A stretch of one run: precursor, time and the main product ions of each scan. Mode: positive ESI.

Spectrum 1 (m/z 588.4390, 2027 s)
strong (>30%): 313.233
medium (5-30%): 101.059 111.043 129.053 201.109
weak (<5%): 157.120

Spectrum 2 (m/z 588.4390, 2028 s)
strong (>30%): 571.408
medium (5-30%): 313.220 570.799

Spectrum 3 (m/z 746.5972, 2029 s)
strong (>30%): 184.030
medium (5-30%): 219.130 339.279 547.414 605.678 728.581 729.532
weak (<5%): 220.174 463.236 520.487 609.640 661.379 662.115 689.387 690.488 711.519 727.893

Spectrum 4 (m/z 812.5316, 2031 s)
strong (>30%): 207.934 605.568 627.528 714.709 725.610
medium (5-30%): 341.364 454.352 629.966 645.644 727.350 734.551 739.817 752.493 756.553 757.559 768.068 776.654 780.459 793.453 794.518 795.689 803.349

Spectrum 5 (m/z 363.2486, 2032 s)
strong (>30%): 247.062
medium (5-30%): 99.138 149.073 265.167 303.072 345.206 346.236
weak (<5%): 195.082

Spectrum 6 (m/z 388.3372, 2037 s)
strong (>30%): 370.297 371.268
medium (5-30%): 343.212 352.272
weak (<5%): 268.195 328.313 379.372

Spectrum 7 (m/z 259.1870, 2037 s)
strong (>30%): 114.912 135.012 136.886 156.958 164.106 169.972 171.078 199.144 217.015 242.820

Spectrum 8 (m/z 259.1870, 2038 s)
strong (>30%): 147.045 241.121
medium (5-30%): 129.144 153.107 185.121 199.150 217.077 223.202 224.079 227.259 242.304
weak (<5%): 123.112 144.094 156.074 156.962 171.221 174.084 175.212 214.202 239.134

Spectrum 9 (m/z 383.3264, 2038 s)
strong (>30%): 365.315 383.326
medium (5-30%): 95.084 109.100 121.100 123.115 147.115 157.099 159.115 175.109 253.191 323.222
weak (<5%): 97.100 107.084 133.100 145.099 149.130 177.125 189.125 213.162 239.176 325.283

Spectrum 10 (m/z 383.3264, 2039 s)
strong (>30%): 365.311
medium (5-30%): 159.037 253.132 257.179 271.174 298.117 309.300 323.286 327.335 366.398
weak (<5%): 157.150 189.169 193.139 199.072 231.102 261.249 325.331 353.362

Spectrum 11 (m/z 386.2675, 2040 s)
strong (>30%): 368.312 369.235
medium (5-30%): 176.202 189.098 201.182 242.296 269.292 274.243 283.155 296.168 297.268 301.049 325.337 326.218 328.198 340.397 344.217 350.147 375.156 377.416
weak (<5%): 214.247 356.403

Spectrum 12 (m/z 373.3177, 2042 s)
strong (>30%): 101.058 111.042 112.046 129.053 130.056 187.093 246.957
medium (5-30%): 102.062 113.046 113.051 120.901 121.099 122.979 131.057 140.989 147.063 152.993 169.082 284.263 332.923 360.830 363.953

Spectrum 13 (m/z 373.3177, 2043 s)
strong (>30%): 260.171 261.167
medium (5-30%): 129.088 130.093 131.037 147.076 148.046 149.051 241.194 242.170 243.180 355.253 356.897
weak (<5%): 111.127 187.157 288.000 297.265

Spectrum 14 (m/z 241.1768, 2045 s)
strong (>30%): 223.117
medium (5-30%): 110.973 129.104 205.098 211.124
weak (<5%): 105.089 135.045 165.155 171.097 181.162 183.088

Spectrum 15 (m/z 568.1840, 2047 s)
strong (>30%): 371.031 519.110
medium (5-30%): 550.438 551.332
weak (<5%): 508.279

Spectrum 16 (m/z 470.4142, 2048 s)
strong (>30%): 100.072 411.425 452.352 453.343
medium (5-30%): 253.128 270.209 298.191 317.281 343.231 369.245 371.007 385.111 401.215 410.285 412.391 425.474 428.210 432.083 434.525 437.450 461.263 461.890

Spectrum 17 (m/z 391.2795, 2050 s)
strong (>30%): 113.094 148.976 279.138
medium (5-30%): 71.098 167.017 261.098

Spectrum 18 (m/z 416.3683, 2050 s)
strong (>30%): 119.084
medium (5-30%): 296.327
weak (<5%): 111.043 129.053 298.344 345.970

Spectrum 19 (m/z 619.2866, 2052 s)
strong (>30%): 563.272 589.336
medium (5-30%): 417.281 507.189
weak (<5%): 361.128 473.399 533.269

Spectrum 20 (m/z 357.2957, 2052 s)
strong (>30%): 267.964 316.853
medium (5-30%): 115.037 227.921 287.003 326.849
weak (<5%): 237.917 298.842 317.855

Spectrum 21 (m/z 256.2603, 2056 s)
strong (>30%): 238.152 239.142
medium (5-30%): 112.108 164.103 165.216 178.165 182.153 182.980 196.240 197.949 199.107 210.841 212.911 214.071 220.273
weak (<5%): 86.938 102.089 133.083 142.024 170.128 185.199 214.902

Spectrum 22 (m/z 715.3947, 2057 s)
strong (>30%): 603.270 659.332 715.394
medium (5-30%): 547.208

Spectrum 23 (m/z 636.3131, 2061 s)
strong (>30%): 576.487 578.384 618.681 619.454
medium (5-30%): 184.108 221.095 295.189 309.015 383.268 464.229 542.489 551.283 552.136 559.702 584.420 593.314 595.103 600.260 601.547 608.299 626.932 627.825

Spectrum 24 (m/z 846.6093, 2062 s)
strong (>30%): 661.631
medium (5-30%): 564.407 585.446 662.787 759.677 760.987 788.704 814.448 828.736
weak (<5%): 495.166 562.295 582.425 590.610 615.788 730.278 787.515 800.968 802.557 812.715 818.363 820.592 830.207

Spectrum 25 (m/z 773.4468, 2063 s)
strong (>30%): 184.080 185.025 714.784 715.602 737.039 764.467
medium (5-30%): 284.325 424.277 588.453 632.310 643.464 653.118 657.380 659.482 688.320 693.375 710.200 713.499 748.034 755.702 756.535 757.162

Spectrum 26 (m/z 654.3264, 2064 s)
strong (>30%): 447.182 448.180 637.294
medium (5-30%): 354.209 384.266 391.236 392.160 567.810 569.277 598.423 618.434 638.193
weak (<5%): 353.285 383.301 474.468 536.405 594.283 597.573 609.549 610.460 616.255 635.919

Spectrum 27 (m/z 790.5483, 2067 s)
strong (>30%): 605.587
medium (5-30%): 731.735 747.637 772.500 773.629
weak (<5%): 506.329 591.359 746.702

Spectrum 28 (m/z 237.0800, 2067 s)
strong (>30%): 116.967 195.033
medium (5-30%): 134.977
weak (<5%): 152.987 237.080

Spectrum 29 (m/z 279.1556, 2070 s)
strong (>30%): 205.044 261.195
medium (5-30%): 148.990 167.016 218.906 262.055
weak (<5%): 123.067 177.087 181.224 221.078

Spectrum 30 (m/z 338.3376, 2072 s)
strong (>30%): 256.250
medium (5-30%): 278.181 303.288 320.270 321.297
weak (<5%): 257.216 280.204

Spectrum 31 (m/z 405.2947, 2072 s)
strong (>30%): 149.021
medium (5-30%): 229.921 346.814 365.893
weak (<5%): 97.075 109.100 109.980 128.951 130.854 134.138 147.165 153.090 163.040 177.057 302.939 304.351 312.021 358.744

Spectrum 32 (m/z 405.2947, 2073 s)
strong (>30%): 113.059 127.068 261.110 275.079 279.257 387.236
medium (5-30%): 141.089 247.097 265.043 289.102 293.203 307.355 345.195 347.229 349.264 388.262 389.145
weak (<5%): 149.038 167.083 360.247 361.129 362.992

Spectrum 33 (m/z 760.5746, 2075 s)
strong (>30%): 184.010 743.566
medium (5-30%): 219.154 220.141 504.192 505.121 575.615 617.455 742.676
weak (<5%): 281.011 283.043 503.210 547.407 606.624 631.008 687.482 715.502

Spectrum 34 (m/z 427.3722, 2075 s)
strong (>30%): 101.058 111.043 129.053
medium (5-30%): 147.063 269.207 301.136
weak (<5%): 315.150

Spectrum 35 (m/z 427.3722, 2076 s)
strong (>30%): 269.196
medium (5-30%): 128.992 287.212 409.315
weak (<5%): 111.032 367.305 410.345

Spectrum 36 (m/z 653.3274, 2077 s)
strong (>30%): 117.008 245.090 353.183 383.193 391.102 447.163 653.327
medium (5-30%): 147.018 165.029 189.028 211.049 241.059 259.009 297.118 323.173 335.039 361.092 401.203 417.152
weak (<5%): 159.017 215.081 369.178

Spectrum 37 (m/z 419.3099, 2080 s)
strong (>30%): 127.088 275.142 293.252
medium (5-30%): 149.033 265.228 274.097 297.125 359.334 376.098 383.409 401.279 402.296
weak (<5%): 221.151 309.304 333.858 361.318 384.423

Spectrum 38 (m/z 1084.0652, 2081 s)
strong (>30%): 1067.128
medium (5-30%): 380.387 603.116 641.537 700.790 802.021 995.579 996.495 1033.807 1037.824 1039.911 1048.407 1057.570 1060.656 1078.505
weak (<5%): 548.728

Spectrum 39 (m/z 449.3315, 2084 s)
strong (>30%): 431.277 449.328
medium (5-30%): 189.159 255.270 337.314 358.220 363.288 369.229 388.387 389.318 391.329 393.075 405.085 414.138 419.244 432.226 433.210 438.002 440.270 441.242
weak (<5%): 332.324 413.205

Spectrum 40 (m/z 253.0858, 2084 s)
strong (>30%): 108.925 116.966 168.982 195.033 229.920
medium (5-30%): 95.085 109.100 126.935 132.961 150.953 150.973 193.000 211.027 211.909 235.163 235.201 239.915
weak (<5%): 123.115 138.991 217.193 227.920 235.126

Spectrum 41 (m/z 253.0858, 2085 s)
strong (>30%): 193.070 195.001 211.004 235.210
medium (5-30%): 137.179 174.994 217.218 236.236
weak (<5%): 151.097 168.975 181.166

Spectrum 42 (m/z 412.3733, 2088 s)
strong (>30%): 312.285 412.373
medium (5-30%): 255.228 272.255
weak (<5%): 123.115 356.311

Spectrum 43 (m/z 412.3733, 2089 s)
strong (>30%): 312.269
medium (5-30%): 255.199 272.233 301.096 356.349
weak (<5%): 313.285 395.353

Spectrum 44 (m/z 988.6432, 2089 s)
strong (>30%): 201.109 313.233 401.211
medium (5-30%): 101.058 111.042 129.053 183.099 255.156 513.334 601.311
weak (<5%): 383.200

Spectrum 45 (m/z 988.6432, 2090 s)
strong (>30%): 313.134 401.188 513.369 713.491
medium (5-30%): 529.346 601.335 641.471 729.447 823.556 841.624 943.577 946.068 970.710 971.776
weak (<5%): 688.540 859.463 901.531 903.551 953.521 956.682

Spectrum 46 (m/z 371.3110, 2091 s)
strong (>30%): 195.033
medium (5-30%): 101.058 111.043 116.966 129.053 268.946 310.992 329.002
weak (<5%): 147.063 353.039

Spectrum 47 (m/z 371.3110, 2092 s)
strong (>30%): 241.046 259.123
medium (5-30%): 128.946 146.946 328.904 353.129 355.046

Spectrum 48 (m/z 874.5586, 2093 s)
strong (>30%): 689.793 787.405
medium (5-30%): 590.163 754.598 788.708 815.880 856.455 857.333
weak (<5%): 663.788 673.322 734.603 814.559 829.581 858.600

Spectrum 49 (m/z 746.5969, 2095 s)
strong (>30%): 183.997
medium (5-30%): 219.142 547.417 605.562 661.152 686.380 728.465 729.428
weak (<5%): 339.227 703.422

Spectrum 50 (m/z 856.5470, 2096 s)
strong (>30%): 769.485
medium (5-30%): 184.034 468.450 564.967 572.262 592.587 637.619 671.601 770.515 771.701 782.929 796.774 797.599 798.887 838.574
weak (<5%): 432.204 600.151 638.425 690.245 696.162 793.979 820.575

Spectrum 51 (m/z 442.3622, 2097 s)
strong (>30%): 313.199 357.104 369.215 424.325 425.392
medium (5-30%): 240.166 269.325 270.165 271.172 284.341 299.163 301.270 302.329 357.992 368.055 382.229 386.401 396.271 397.297 398.339 406.126 407.354

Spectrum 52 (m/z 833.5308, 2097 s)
strong (>30%): 107.048 163.109 219.171
medium (5-30%): 184.070 213.087 380.176 486.216 498.215 546.246 592.256 746.470

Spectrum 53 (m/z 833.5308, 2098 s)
strong (>30%): 592.242 648.338 704.286
medium (5-30%): 647.709 746.502
weak (<5%): 355.031 774.647

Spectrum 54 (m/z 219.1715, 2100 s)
strong (>30%): 145.155 158.976 163.102 201.092
medium (5-30%): 89.086 113.023 141.086 149.073 160.980 176.055 177.927 192.128 202.255 203.204
weak (<5%): 135.037 173.006 191.050

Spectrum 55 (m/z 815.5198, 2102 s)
strong (>30%): 184.064 505.364 630.728 756.380 797.511 798.536
medium (5-30%): 219.243 382.434 431.171 541.931 592.952 596.264 612.437 668.260 674.608 727.608 728.720 730.080 755.491 770.618 772.371 780.811

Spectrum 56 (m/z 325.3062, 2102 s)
strong (>30%): 91.053 95.084 109.100 223.975 233.161 265.003 265.985
medium (5-30%): 97.100 111.115 123.115 137.131 221.988 222.974 224.097 224.975 257.244 264.981 266.987 307.199 307.233 308.154 314.388

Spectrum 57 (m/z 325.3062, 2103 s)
strong (>30%): 257.237 307.217
medium (5-30%): 123.160 125.058 151.044 179.126 181.060 211.076 213.086 233.201 235.165 251.241 253.126 255.155 265.066 266.090 267.090 269.209 279.240 289.164 293.253 308.087

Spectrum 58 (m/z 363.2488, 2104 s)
strong (>30%): 247.075
medium (5-30%): 149.004 195.091 265.162 345.214 346.275
weak (<5%): 303.092

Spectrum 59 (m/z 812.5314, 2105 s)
strong (>30%): 207.936 605.511 627.579 725.543
medium (5-30%): 184.035 454.287 654.343 696.201 706.325 714.544 754.983 794.699 795.695
weak (<5%): 459.168 461.403 471.169 598.317 650.756 680.681 726.214 727.718 750.374

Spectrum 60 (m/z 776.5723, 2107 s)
strong (>30%): 184.033 591.577 758.519
medium (5-30%): 185.017 387.236 519.892 584.963 598.521 636.521 650.698 676.796 678.840 691.659 716.552 717.641 740.731 754.454 759.395
weak (<5%): 278.224 613.422 617.517 661.034

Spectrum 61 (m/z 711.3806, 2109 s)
strong (>30%): 651.104 653.334 693.465
medium (5-30%): 411.459 433.214 505.576 546.990 555.263 565.522 571.317 577.304 591.813 606.913 610.971 612.979 626.265 637.403 648.492 652.724 675.124 694.579 702.382

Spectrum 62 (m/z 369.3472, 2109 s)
strong (>30%): 369.348
medium (5-30%): 135.115 147.115 161.130 324.322 327.073
weak (<5%): 95.084 109.100 123.115 149.130 175.146 189.161 203.177 215.176 229.192 233.223 243.207 247.239 257.223 259.238 273.254 287.269

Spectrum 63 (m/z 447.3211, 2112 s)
strong (>30%): 289.215 307.175 387.247 429.260 431.171
medium (5-30%): 219.273 228.134 229.016 265.044 287.236 293.175 319.289 374.450 389.215 391.206 394.316 403.254 404.083 411.084 415.377 430.236 432.407

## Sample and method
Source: Homo sapiens
Mass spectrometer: LTQ Orbitrap Velos
Method: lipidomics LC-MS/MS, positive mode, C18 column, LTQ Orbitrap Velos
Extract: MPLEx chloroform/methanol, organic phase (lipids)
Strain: Calu-3
Material: cultured lung cells, lipid extract
Time: 48 h
Treatment: pandemic H1N1 influenza virus (Cal04)
Project: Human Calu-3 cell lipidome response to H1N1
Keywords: omics, lipidomics, H7N9
MassIVE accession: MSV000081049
